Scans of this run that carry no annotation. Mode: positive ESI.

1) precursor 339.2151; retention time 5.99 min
152.1027/284 178.0735/294 179.0803/225 214.1029/235 214.1989/323 223.0766/216 243.0420/245 251.0701/1000 269.0759/216 279.1032/358 323.1946/240 337.1143/377 337.2166/284 339.2169/995

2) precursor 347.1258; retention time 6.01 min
123.0824/464 125.0330/547 153.1661/629 166.0392/609 215.1425/454 248.0539/619 291.0850/588 298.3137/516 302.0287/454 313.1883/774 326.0778/753 328.3143/609 329.3236/423 347.1236/1000

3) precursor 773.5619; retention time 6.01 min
117.0896/654 130.0844/200 173.1632/254 175.1324/1000 177.1331/207 233.1727/495 272.1891/180 291.2155/376 349.2541/485 449.3986/220 465.3505/214 647.2545/197 674.0416/197 773.5567/288

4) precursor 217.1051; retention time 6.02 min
97.9890/290 121.8746/189 195.0331/379 199.1466/142 217.1052/1000

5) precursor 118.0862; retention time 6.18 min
88.7711/53 118.0862/1000

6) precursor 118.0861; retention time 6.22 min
118.0578/38 118.0854/1000 118.1097/160 118.1507/28

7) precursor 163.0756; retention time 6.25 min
103.0508/201 105.0337/352 106.0365/138 134.1166/113 163.0772/1000

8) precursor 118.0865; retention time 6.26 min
93.5440/111 118.0872/1000

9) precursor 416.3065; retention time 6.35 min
76.9706/445 103.0408/394 117.0918/752 137.1099/1000 157.1301/401 174.0956/474 176.1343/380 233.1684/431 309.2325/445 312.3092/401 337.2162/387 355.1766/380 357.1450/460 416.3088/496

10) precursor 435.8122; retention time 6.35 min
97.0603/517 114.0300/558 117.0928/958 157.0993/1000 186.1230/642 187.1279/450 204.1569/558 219.1731/542 241.1335/458 244.1655/600 252.1878/492 291.1221/725 356.8783/450 379.1637/475

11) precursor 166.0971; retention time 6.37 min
84.9583/249 91.0518/284 107.0600/264 108.0459/345 120.0794/193 124.0872/903 125.0862/355 125.9816/254 133.0873/208 140.0278/310 143.9933/320 151.0184/447 159.9861/305 166.0960/1000

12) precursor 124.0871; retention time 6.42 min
107.0565/96 124.0875/1000

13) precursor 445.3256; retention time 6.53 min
100.0799/263 101.0928/241 108.0865/259 117.0918/1000 135.1155/268 146.1111/250 161.1020/254 175.1335/623 233.1691/320 426.3189/333 442.2715/351 443.1884/246 443.3026/619 443.3472/241

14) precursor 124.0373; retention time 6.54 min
91.9303/850 124.0355/1000

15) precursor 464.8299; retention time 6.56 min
99.0781/382 117.0918/1000 157.1027/459 164.9267/376 175.1349/676 204.1541/371 210.1133/465 233.1756/747 244.1596/382 291.2171/376 389.2432/670 447.2988/624 456.3189/400 463.2997/624

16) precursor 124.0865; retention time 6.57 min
97.0741/111 106.0284/45 106.9885/92 110.8848/127 124.0886/1000

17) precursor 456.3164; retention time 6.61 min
115.0725/465 117.0931/1000 133.1012/465 148.0771/406 149.0975/439 164.1006/503 168.0431/522 175.1359/832 186.1204/716 193.1581/458 261.1879/439 321.2568/432 377.3253/594 441.3218/497

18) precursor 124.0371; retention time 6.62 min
107.0564/582 107.1263/687 124.0366/1000

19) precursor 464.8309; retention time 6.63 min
157.1003/158 168.0444/180 175.1701/170 176.1475/166 186.1238/326 215.1465/305 232.1224/201 291.7330/215 316.7443/156 389.2480/213 419.2844/173 455.3360/192 460.2085/192 463.3018/1000

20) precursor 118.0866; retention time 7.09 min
100.2092/216 118.0872/1000

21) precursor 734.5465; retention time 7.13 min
101.0968/242 115.0734/202 115.1117/531 117.0926/1000 145.1239/155 173.1540/576 175.1329/446 204.1570/159 218.0152/151 231.1976/231 233.1737/157 271.6972/171 291.2181/273 679.4711/149

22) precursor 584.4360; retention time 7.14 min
115.1112/278 117.0912/259 173.1538/620 175.1516/256 243.1814/259 255.2357/338 256.2320/470 272.6967/252 280.9259/263 281.2058/259 283.2597/368 339.2416/304 482.3580/286 584.4345/1000

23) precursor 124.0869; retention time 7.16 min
93.8885/157 124.0865/1000

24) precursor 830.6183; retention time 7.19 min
99.0800/179 115.0759/103 117.0907/108 118.0903/119 157.1210/441 158.1235/238 173.1528/124 175.1307/179 215.1649/136 273.2026/255 349.2589/110 748.9759/120 814.6006/107 830.6172/1000

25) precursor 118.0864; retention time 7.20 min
113.4111/77 118.0875/1000

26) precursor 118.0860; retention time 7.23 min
87.0452/165 118.0868/1000

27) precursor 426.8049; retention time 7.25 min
81.0284/443 81.0717/477 99.0810/1000 101.0907/503 157.1214/966 177.1198/665 193.1001/443 215.1661/711 233.1727/651 313.1987/429 325.3242/416 371.2398/597 418.7960/436 426.8078/450

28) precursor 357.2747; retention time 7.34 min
97.1112/194 99.0796/219 100.0819/203 115.1105/200 117.0900/1000 173.1561/346 175.1343/441 176.1369/346 233.1764/257 304.3058/194 338.3445/324 339.3403/282 355.2819/578 355.3209/302

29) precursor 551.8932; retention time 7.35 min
117.0907/1000 175.1334/332 215.1415/559 233.1780/635 244.1675/500 291.2102/541 302.2085/394 313.1998/247 332.2300/385 371.2509/273 389.2525/253 447.2996/409 505.3360/329 543.3776/297

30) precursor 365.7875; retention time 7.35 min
97.1054/248 101.0957/252 115.1113/1000 117.0910/229 125.0374/274 132.9773/226 145.1190/229 159.1449/282 173.1561/530 175.1317/756 233.1774/248 252.1625/248 291.2136/350 337.3110/218

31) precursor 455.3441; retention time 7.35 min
89.0607/577 113.1296/269 131.0701/289 133.0858/1000 141.1695/240 146.0881/320 177.1120/332 188.1051/312 210.1132/257 276.1589/251 340.2091/357 351.1987/703 446.8337/683 449.3164/409

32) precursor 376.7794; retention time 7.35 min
115.1126/496 116.1133/467 134.1651/394 156.0455/577 173.1527/752 179.9937/453 185.1348/496 203.1158/1000 214.1547/423 232.1344/460 249.0942/416 289.2385/402 357.2688/431 370.3225/438

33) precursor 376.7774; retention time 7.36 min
99.0820/798 102.0985/912 115.1151/1000 156.1374/759 175.1421/734 192.9923/734 214.1491/759 232.1283/861 251.1880/747 274.1304/810 289.1310/848 328.9734/734 333.1400/734 341.8827/798

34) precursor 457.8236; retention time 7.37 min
89.0615/963 133.0875/597 161.1170/456 166.1005/487 177.1101/618 232.1328/586 298.1714/607 330.2417/466 351.1991/581 441.3644/497 446.8308/466 447.3286/607 449.3077/1000 449.8068/906

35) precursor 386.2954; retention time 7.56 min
99.0822/168 101.0988/137 108.0832/115 115.1116/342 117.0906/1000 118.0953/245 158.1235/101 175.1333/717 176.1384/142 233.1771/286 291.2171/188 307.3096/111 367.2765/140 384.1979/274

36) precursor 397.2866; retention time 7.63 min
81.0317/462 115.1107/1000 117.0905/827 173.1532/582 174.1580/136 175.1339/203 231.1936/247 233.1751/222 289.2417/124 291.2188/171 309.2379/113 311.2211/111 349.2577/130 367.2728/107

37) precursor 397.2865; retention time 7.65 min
81.0298/505 101.0954/216 115.1114/757 116.1176/281 117.0914/687 173.0768/182 173.1543/1000 174.1586/286 175.1339/315 176.1339/252 185.1342/328 233.1760/335 273.9463/194 289.2369/197

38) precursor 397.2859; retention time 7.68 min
81.0318/648 99.0816/245 115.1117/423 117.0916/747 173.1554/233 174.1576/407 175.0359/237 175.1359/237 176.0657/233 185.1351/1000 296.2918/253 311.2281/245 364.3183/241 369.2653/253

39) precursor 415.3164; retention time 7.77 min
101.0955/204 115.0735/152 115.1118/416 116.1142/81 117.0912/1000 118.0940/160 137.1048/71 159.1424/122 173.1556/298 175.1328/677 176.1380/109 231.1935/87 233.1764/326 349.2534/91

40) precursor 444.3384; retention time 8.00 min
99.0804/61 101.0956/71 108.0863/49 115.0752/91 115.1122/579 117.0912/1000 118.0938/78 173.1544/252 175.1337/768 176.1383/105 233.1757/306 291.2166/142 349.2574/51 425.3163/49

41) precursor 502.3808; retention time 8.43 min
99.0806/68 101.0959/80 115.0753/111 115.1123/560 117.0918/1000 118.0946/66 173.1543/323 174.1564/58 175.1343/606 176.1371/61 231.1949/46 233.1766/291 291.2178/72 349.2607/58

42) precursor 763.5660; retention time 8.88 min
101.0966/240 115.1118/868 117.0913/1000 157.1213/208 173.1530/834 174.1567/227 175.1348/655 203.1629/244 231.1994/303 233.1732/744 291.2139/300 396.4203/229 407.2971/281 582.9026/246

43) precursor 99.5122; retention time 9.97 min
78.9975/116 88.0040/454 89.0000/173 91.9609/89 92.9459/94 97.0080/1000 97.0291/91 98.0071/107

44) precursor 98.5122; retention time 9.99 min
77.9986/167 78.0364/54 86.0078/55 87.0040/1000 88.0034/82 88.9997/60 90.0078/60 95.0129/46 96.0088/292 97.0087/274

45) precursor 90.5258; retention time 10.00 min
77.8819/142 78.8922/135 78.9964/145 79.0184/187 87.0030/1000 87.0693/76 87.1008/52 87.1231/64 87.9582/39 88.0039/300 88.0232/553 88.0720/86 89.0134/145

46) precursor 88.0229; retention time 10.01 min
74.9505/222 77.9047/193 77.9984/645 78.0381/101 86.0065/1000

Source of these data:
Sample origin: Homo sapiens
Instrument: maXis
Sample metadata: time: week 6; material: skin swab, Armpit; clinical group: healthy; treatment: common beauty products applied; method: C18 positive ESI, maXis Q-TOF
Project: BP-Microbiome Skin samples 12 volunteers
